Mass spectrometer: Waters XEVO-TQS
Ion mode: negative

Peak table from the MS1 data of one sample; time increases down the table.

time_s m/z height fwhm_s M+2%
124 189.650 2.0e6 20 -
124 253.556 1.9e6 35 -
124 160.129 1.9e6 20 -
124 331.225 1.8e6 22 -
124 158.977 1.8e6 20 -
124 338.653 1.6e6 14 -
124 324.759 1.6e6 18 -
124 189.842 1.6e6 33 -
124 156.415 1.5e6 24 -
124 214.496 1.4e6 16 -
124 189.394 1.3e6 10 -
126 236.587 7.8e6 106 -
126 236.331 7.4e6 31 -
126 237.164 6.8e6 41 -
126 332.634 6.5e6 39 -
126 330.393 5.9e6 16 -
126 330.457 5.9e6 22 -
126 330.329 5.7e6 37 -
126 332.826 5.1e6 39 -
126 330.265 5.1e6 35 -
126 330.201 4.8e6 35 -
126 335.067 4.2e6 14 -
126 334.171 4.2e6 20 -
126 235.371 4.0e6 20 -
126 328.600 3.2e6 39 -
126 333.210 3.2e6 29 -
126 183.118 2.9e6 51 -
126 221.411 2.8e6 33 -
126 330.137 2.7e6 43 -
126 336.476 2.6e6 16 -
126 190.034 2.5e6 29 -
126 336.924 2.3e6 39 -
126 324.246 2.3e6 18 -
126 156.991 2.1e6 35 -
126 156.799 1.9e6 31 -
126 187.729 1.8e6 10 -
126 231.913 1.7e6 16 -
126 254.068 1.5e6 16 -
128 234.218 7.2e6 59 -
128 330.969 5.0e6 16 -
